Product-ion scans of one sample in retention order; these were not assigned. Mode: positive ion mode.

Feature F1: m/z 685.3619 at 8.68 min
684.3701, 79;
685.2727, 156;
685.3923, 999

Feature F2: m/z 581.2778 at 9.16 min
581.1643, 60;
581.2081, 123;
581.2990, 999;
581.3915, 49

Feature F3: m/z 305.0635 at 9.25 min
199.1128, 125;
203.1069, 125;
213.0911, 95;
217.1220, 112;
221.1181, 98;
231.0997, 96;
241.1234, 97;
245.1184, 130;
245.1507, 116;
259.1314, 134;
273.0905, 117;
287.1025, 103;
287.1660, 135;
305.0651, 999

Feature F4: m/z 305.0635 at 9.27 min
157.1014, 127;
199.1124, 155;
203.1069, 129;
217.1210, 120;
227.1430, 123;
231.1000, 137;
231.1371, 127;
245.1140, 200;
259.1321, 224;
273.0924, 135;
273.1273, 119;
287.1034, 148;
287.1646, 172;
305.0660, 999

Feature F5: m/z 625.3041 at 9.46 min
625.1771, 57;
625.2272, 147;
625.3289, 999;
625.4279, 75

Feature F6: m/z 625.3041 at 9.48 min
625.1763, 50;
625.2244, 116;
625.3262, 999;
625.4294, 49

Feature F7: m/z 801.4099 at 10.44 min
69.7762, 999

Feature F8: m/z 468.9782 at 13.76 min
169.0133, 249;
174.0676, 515;
175.0754, 162;
186.0159, 95;
300.9729, 49;
324.0628, 36;
326.9513, 49;
327.0496, 26;
342.0738, 23;
468.9781, 999

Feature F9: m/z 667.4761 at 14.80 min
165.0521, 91;
209.0786, 638;
210.0831, 47;
463.3226, 75;
463.3760, 999;
464.3785, 257;
509.3977, 74;
553.4270, 183;
554.4329, 71;
631.4803, 66;
649.3859, 123;
649.4956, 649;
650.4977, 260;
661.8610, 41

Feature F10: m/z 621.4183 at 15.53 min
149.0238, 999

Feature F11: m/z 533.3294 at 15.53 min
533.2294, 63;
533.2656, 103;
533.3461, 999

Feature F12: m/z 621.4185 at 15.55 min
149.0236, 691;
184.0745, 967;
616.3616, 999

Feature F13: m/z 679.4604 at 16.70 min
244.6553, 999

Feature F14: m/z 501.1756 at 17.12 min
86.0964, 241;
125.0000, 87;
149.0237, 999;
163.0158, 130;
181.0259, 44;
184.0737, 50;
189.0551, 282;
193.0497, 185;
207.0646, 46;
233.0813, 65;
341.0661, 336;
385.0922, 69;
441.2401, 44

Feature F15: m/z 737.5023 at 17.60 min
69.0336, 999

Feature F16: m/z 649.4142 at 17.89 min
149.0228, 999

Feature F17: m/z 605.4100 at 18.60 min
562.3792, 298;
563.3671, 999;
600.5638, 208

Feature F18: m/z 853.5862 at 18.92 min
562.2994, 999

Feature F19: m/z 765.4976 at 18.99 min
62.9182, 936;
69.0891, 735;
104.1072, 977;
132.1021, 913;
143.9753, 816;
148.1256, 788;
152.1964, 850;
181.9995, 898;
199.7604, 999;
517.8746, 902

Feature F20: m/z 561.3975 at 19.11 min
393.2104, 999

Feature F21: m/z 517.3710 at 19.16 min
349.1841, 999

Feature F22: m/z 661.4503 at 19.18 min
184.0734, 456;
495.2434, 242;
605.4445, 148;
619.4277, 999;
620.4309, 267

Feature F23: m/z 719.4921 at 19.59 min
70.0651, 246;
115.0868, 311;
291.1230, 526;
677.4778, 999

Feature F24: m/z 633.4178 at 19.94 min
109.1012, 862;
184.0735, 337;
195.8971, 275;
265.2535, 294;
465.2421, 999;
493.4019, 323

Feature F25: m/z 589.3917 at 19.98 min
421.2043, 999

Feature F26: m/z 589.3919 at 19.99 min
421.2052, 999

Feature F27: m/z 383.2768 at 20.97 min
95.0860, 29;
99.9580, 11;
107.0851, 11;
109.1021, 21;
121.1019, 16;
145.1012, 19;
147.1174, 25;
149.0235, 23;
175.1135, 11;
287.3462, 11;
323.2368, 11;
360.4049, 12;
365.2868, 17;
383.2771, 999

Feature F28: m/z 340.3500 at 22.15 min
69.0698, 216;
83.0855, 260;
84.0885, 256;
95.0856, 197;
97.1010, 323;
98.1045, 277;
114.0914, 240;
115.0949, 181;
122.1047, 174;
136.1208, 181;
150.1360, 192;
305.3118, 281;
323.3224, 276;
340.3529, 999

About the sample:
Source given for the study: environmental samples
Instrument: Q Exactive
Preparation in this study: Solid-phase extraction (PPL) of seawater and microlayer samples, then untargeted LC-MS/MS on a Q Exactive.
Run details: extract: solid-phase extraction (PPL); material: total organic matter; setting: seaspray mesocosm
Data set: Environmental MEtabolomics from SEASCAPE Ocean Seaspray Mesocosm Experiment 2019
